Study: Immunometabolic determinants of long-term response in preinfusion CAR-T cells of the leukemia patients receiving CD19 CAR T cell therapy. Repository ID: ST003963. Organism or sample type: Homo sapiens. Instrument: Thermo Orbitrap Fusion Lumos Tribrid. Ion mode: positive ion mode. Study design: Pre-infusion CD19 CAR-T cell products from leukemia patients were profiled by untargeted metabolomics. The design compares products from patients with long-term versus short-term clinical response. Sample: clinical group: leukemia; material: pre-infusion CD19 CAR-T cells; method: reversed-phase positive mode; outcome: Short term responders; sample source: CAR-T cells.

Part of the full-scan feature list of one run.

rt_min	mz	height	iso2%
4.43	720.3714	1.8e5	-
4.43	833.5931	1.5e5	-
4.44	178.2837	1.0e6	-
4.44	1247.1245	8.8e5	-
4.44	715.5068	8.5e5	-
4.44	1246.8747	6.1e5	-
4.44	998.1006	6.0e5	-
4.44	714.3679	4.8e5	-
4.44	714.6492	4.8e5	-
4.44	695.0720	4.7e5	-
4.44	694.7859	4.7e5	-
4.44	707.7897	4.2e5	-
4.44	1251.6295	4.1e5	-
4.44	705.5063	3.8e5	-
4.44	619.4426	3.7e5	-
4.44	626.1957	3.6e5	-
4.44	695.2150	3.6e5	-
4.44	1255.1096	3.5e5	-
4.44	997.7015	3.4e5	-
4.44	998.3018	3.3e5	-
4.44	1251.3749	3.3e5	-
4.44	997.9008	3.0e5	-
4.44	699.5000	3.0e5	-
4.44	707.9333	3.0e5	-
4.44	714.9343	2.9e5	-
4.44	720.5097	2.7e5	-
4.44	699.6430	2.7e5	-
4.44	619.1895	2.7e5	-
4.44	703.3633	2.7e5	-
4.44	1246.6249	2.6e5	-
4.44	705.6470	2.5e5	-
4.44	718.9336	2.4e5	-
4.44	612.1844	2.2e5	-
4.44	720.6523	2.2e5	-
4.44	630.2033	2.1e5	-
4.44	695.4997	2.1e5	-
4.44	701.9298	2.0e5	-
4.44	110.3892	2.0e5	-
4.44	702.0775	2.0e5	-
4.44	714.7895	1.9e5	-
4.44	703.9355	1.9e5	-
4.44	705.3634	1.9e5	-
4.44	840.2639	1.9e5	-
4.44	137.9873	1.8e5	-
4.44	110.4115	1.8e5	-
4.44	1258.3694	1.7e5	-
4.44	624.8249	1.6e5	-
4.45	626.5719	1.2e6	-
4.45	834.7575	1.1e6	-
4.45	626.4467	9.6e5	-
4.45	694.9291	9.4e5	-
4.45	626.3211	8.3e5	-
4.45	716.3660	7.4e5	-
4.45	721.9424	5.7e5	-
4.45	1001.5072	5.7e5	-
4.45	1001.9089	5.6e5	-
4.45	1002.1075	4.2e5	-
4.45	707.3612	3.7e5	-
4.45	707.6467	3.6e5	-
4.45	625.3211	3.5e5	-
4.45	714.5093	3.4e5	-
4.45	626.9479	3.4e5	-
4.45	619.0716	3.3e5	-
4.45	631.4502	3.2e5	-
4.45	825.7548	3.1e5	-
4.45	705.2191	3.1e5	-
4.45	820.7531	2.4e5	-
4.45	721.3659	2.3e5	-
4.45	701.7884	1.6e5	-
4.45	825.2496	1.6e5	-
4.45	840.1001	1.4e5	-
4.46	716.0809	1.2e6	-
4.46	1001.7080	9.2e5	-
4.46	721.7997	8.4e5	-
4.46	626.6974	7.8e5	-
4.46	834.5900	6.8e5	-
4.46	631.7005	6.7e5	-
4.46	841.7638	5.7e5	-
4.46	631.5753	3.8e5	-
4.46	1002.3075	3.4e5	-
4.46	1001.3042	3.3e5	-
4.46	841.5943	3.2e5	-
4.46	715.2205	2.7e5	-
4.46	627.0713	2.6e5	-
4.46	631.8262	2.4e5	-
4.46	1001.0983	2.4e5	-
4.46	701.2173	1.5e5	-
4.47	721.6554	6.7e5	-
4.47	1252.1309	4.0e5	-
4.47	253.1283	3.5e5	-
4.47	715.3625	2.9e5	-
4.47	1009.9143	2.0e5	-
4.47	719.3655	1.9e5	-
4.47	841.4265	1.8e5	-
4.47	1010.1140	1.7e5	-
4.48	721.5117	5.0e5	-
4.48	275.1102	1.8e5	-
4.49	834.4220	2.3e5	-
4.49	619.5660	1.5e5	-
4.50	135.0746	1.1e6	-
4.50	232.0590	5.1e5	-
4.50	342.1071	3.9e5	-
4.50	223.0490	3.7e5	-
4.50	238.0763	2.5e5	-
4.50	351.1034	2.2e5	-
4.50	216.0812	2.2e5	-
4.50	215.0602	2.0e5	-
4.50	348.1243	2.0e5	-
4.50	356.0798	1.6e5	-
4.51	248.0313	1.4e6	-
4.51	495.1887	1.4e6	-
4.51	327.1330	1.4e6	-
4.51	106.0764	1.2e6	-
4.51	549.5112	1.1e6	-
4.51	987.7122	8.2e5	-
4.51	549.3999	7.5e5	-
4.51	618.5750	7.5e5	-
4.51	359.0828	5.1e5	-
4.51	367.0907	3.8e5	-
4.51	172.0588	3.1e5	-
4.51	357.0710	2.8e5	-
4.51	140.0682	2.7e5	-
4.51	328.1183	2.6e5	-
4.51	918.0998	2.6e5	-
4.51	510.1531	2.6e5	-
4.51	252.0023	2.4e5	-
4.51	125.5383	2.3e5	-
4.51	250.0317	2.3e5	-
4.51	213.0645	2.2e5	-
4.51	380.0572	2.1e5	-
4.51	716.6523	1.9e5	-
4.51	594.3077	1.9e5	-
4.51	289.0344	1.9e5	-
4.51	623.5732	1.8e5	-
4.51	549.1078	1.6e5	-
4.51	548.1009	1.6e5	-
4.51	144.0808	1.5e5	-
4.51	326.1297	1.5e5	-
4.51	354.0807	1.5e5	-
4.52	205.0971	1.3e6	-
4.52	1234.6375	1.2e6	-
4.52	117.0641	1.2e6	-
4.52	988.7140	1.0e6	-
4.52	549.2884	7.7e5	-
4.52	1234.3859	6.8e5	-
4.52	153.0853	6.4e5	-
4.52	623.2018	6.0e5	-
4.52	365.0923	5.1e5	-
4.52	622.9506	4.7e5	-
4.52	711.6549	4.1e5	-
4.52	996.7137	3.8e5	-
4.52	787.3731	3.7e5	-
4.52	1240.6331	3.4e5	-
4.52	1240.3840	2.9e5	-
4.52	349.0801	2.6e5	-
4.52	441.0874	2.5e5	-
4.52	787.5164	2.4e5	-
4.52	622.8247	2.2e5	-
4.52	146.0601	1.9e5	-
4.52	494.1854	1.8e5	-
4.52	533.1350	1.7e5	-
4.52	593.7061	1.6e5	-
4.52	175.0672	1.6e5	-
4.52	532.1346	1.5e5	-
4.52	787.0856	1.5e5	-
4.52	265.0341	1.4e5	-
4.53	711.9427	1.1e6	-
4.53	712.0856	8.5e5	-
4.53	623.0766	7.6e5	-
4.53	996.3156	4.1e5	-
4.53	830.2642	4.0e5	-
4.53	517.1706	3.0e5	-
4.53	227.1755	2.9e5	-
4.53	137.0461	2.6e5	-
4.53	381.0648	2.1e5	-
4.53	718.0894	1.8e5	-
4.53	717.8039	1.8e5	-
4.53	995.9097	1.7e5	-
4.53	593.9065	1.7e5	-
4.53	711.7992	5.9e5	-
4.53	714.0778	2.7e5	-
4.53	996.1139	2.7e5	-
4.53	1245.1421	2.0e5	-
4.53	628.2046	1.9e5	-
4.53	152.1070	1.9e5	-
4.53	628.3296	1.8e5	-
4.53	1245.3864	1.7e5	-
4.53	628.0789	1.5e5	-
4.54	830.0952	1.8e5	-
4.54	219.0311	1.6e5	-
4.54	628.4553	1.5e5	-
4.55	713.7926	3.7e5	-
4.55	1062.9394	2.5e5	-
4.56	118.0862	1.4e6	-
4.56	832.7564	2.3e5	-
4.56	832.9238	2.0e5	-
4.56	677.8883	1.5e5	-
4.58	230.0982	9.5e5	-
4.58	283.1751	8.6e5	-
4.58	300.2018	7.6e5	-
